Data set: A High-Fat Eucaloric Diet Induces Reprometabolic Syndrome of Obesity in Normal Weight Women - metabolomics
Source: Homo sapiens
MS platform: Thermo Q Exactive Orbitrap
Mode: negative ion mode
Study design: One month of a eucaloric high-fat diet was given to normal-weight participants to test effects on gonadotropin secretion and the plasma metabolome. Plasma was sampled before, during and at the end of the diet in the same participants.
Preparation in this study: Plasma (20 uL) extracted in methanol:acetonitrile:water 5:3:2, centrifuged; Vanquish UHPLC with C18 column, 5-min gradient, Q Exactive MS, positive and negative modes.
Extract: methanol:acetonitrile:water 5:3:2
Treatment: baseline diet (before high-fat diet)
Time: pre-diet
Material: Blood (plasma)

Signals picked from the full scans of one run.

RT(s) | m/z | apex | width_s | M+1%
40 | 140.009 | 7.0e4 | 2 | -
40 | 137.023 | 5.3e4 | 1 | -
40 | 280.141 | 4.7e4 | 1 | -
40 | 153.029 | 4.5e4 | 4 | -
40 | 144.011 | 3.4e4 | 2 | -
41 | 267.109 | 3.0e5 | 1 | -
41 | 253.093 | 1.8e5 | 2 | -
41 | 202.048 | 1.5e5 | 2 | -
41 | 171.102 | 1.2e5 | 2 | -
41 | 159.102 | 9.8e4 | 1 | -
41 | 184.058 | 6.9e4 | 1 | -
41 | 334.126 | 6.8e4 | 2 | -
41 | 198.075 | 6.8e4 | 2 | -
41 | 403.069 | 5.1e4 | 2 | -
41 | 169.086 | 3.6e4 | 2 | -
41 | 100.932 | 1.9e5 | 3 | -
41 | 283.994 | 1.6e5 | 8 | -
41 | 331.995 | 1.1e5 | 9 | -
41 | 285.002 | 9.2e4 | 8 | -
41 | 205.052 | 4.9e4 | 4 | -
41 | 176.993 | 4.6e4 | 4 | -
41 | 235.974 | 4.1e4 | 45 | -
41 | 128.971 | 4.1e4 | 4 | -
41 | 139.000 | 3.7e4 | 5 | -
41 | 118.898 | 3.6e4 | 4 | -
41 | 149.060 | 3.6e4 | 2 | -
41 | 215.010 | 3.1e4 | 10 | -
41 | 131.943 | 2.8e4 | 3 | -
41 | 115.075 | 3.7e5 | 4 | 8
41 | 130.943 | 2.2e5 | 3 | -
41 | 143.915 | 1.8e5 | 5 | -
41 | 381.978 | 1.8e5 | 9 | -
41 | 116.971 | 1.2e5 | 3 | -
41 | 321.966 | 1.2e5 | 4 | -
41 | 153.016 | 1.2e5 | 5 | -
41 | 134.046 | 1.0e5 | 3 | -
41 | 201.038 | 8.6e4 | 5 | -
41 | 171.047 | 7.9e4 | 3 | -
41 | 120.055 | 7.4e4 | 7 | -
41 | 283.030 | 7.2e4 | 3 | -
41 | 241.999 | 7.2e4 | 7 | -
41 | 171.946 | 4.9e4 | 4 | -
41 | 142.995 | 4.8e4 | 4 | -
41 | 323.963 | 4.2e4 | 3 | -
41 | 237.015 | 4.1e4 | 5 | -
41 | 118.968 | 4.0e4 | 4 | -
41 | 121.030 | 4.0e4 | 4 | -
41 | 93.000 | 3.9e4 | 3 | -
41 | 161.099 | 3.9e4 | 7 | -
41 | 133.040 | 3.8e4 | 6 | -
41 | 129.066 | 3.7e4 | 7 | -
41 | 125.071 | 3.6e4 | 4 | -
41 | 136.990 | 3.5e4 | 47 | -
41 | 348.142 | 3.2e4 | 2 | -
41 | 152.886 | 2.8e4 | 4 | -
41 | 162.066 | 2.7e4 | 2 | -
41 | 141.003 | 2.7e4 | 2 | -
41 | 142.019 | 2.7e4 | 4 | -
41 | 287.994 | 2.6e4 | 6 | -
41 | 155.058 | 2.6e4 | 5 | -
41 | 244.998 | 2.4e4 | 3 | -
41 | 546.040 | 2.3e4 | 2 | -
41 | 127.075 | 2.3e4 | 5 | -
41 | 80.973 | 1.8e4 | 3 | -
42 | 346.011 | 1.7e5 | 8 | 13
42 | 160.935 | 7.0e4 | 3 | -
42 | 154.927 | 4.3e4 | 6 | -
42 | 197.054 | 3.9e4 | 4 | -
42 | 403.926 | 3.7e4 | 4 | -
42 | 201.025 | 3.6e4 | 7 | -
42 | 441.059 | 3.5e4 | 2 | -
42 | 178.972 | 3.0e4 | 3 | -
42 | 153.066 | 2.6e4 | 5 | -
42 | 361.959 | 1.7e4 | 2 | -
42 | 85.039 | 2.0e5 | 9 | -
42 | 98.965 | 8.1e4 | 6 | -
42 | 92.927 | 7.8e4 | 4 | -
42 | 105.044 | 5.7e4 | 11 | -
42 | 234.976 | 4.5e4 | 45 | -
42 | 171.498 | 4.3e4 | 5 | -
42 | 187.009 | 3.3e4 | 11 | -
42 | 113.059 | 3.0e4 | 9 | -
42 | 79.029 | 2.9e4 | 11 | -
42 | 174.886 | 2.5e4 | 13 | -
42 | 173.063 | 2.4e4 | 3 | -
42 | 383.987 | 2.2e4 | 6 | -
42 | 81.044 | 2.1e4 | 5 | -
42 | 94.040 | 1.9e4 | 2 | -
42 | 252.039 | 1.8e4 | 6 | -
42 | 403.960 | 1.6e4 | 7 | -
42 | 108.995 | 3.7e5 | 5 | -
42 | 115.919 | 1.2e5 | 12 | -
42 | 99.005 | 1.2e5 | 7 | -
42 | 176.043 | 1.0e5 | 8 | -
42 | 212.020 | 6.3e4 | 5 | -
42 | 74.960 | 5.1e4 | 10 | -
42 | 134.896 | 3.5e4 | 6 | -
42 | 198.954 | 3.3e4 | 7 | -
42 | 99.055 | 3.2e4 | 7 | -
42 | 325.982 | 3.1e4 | 4 | -
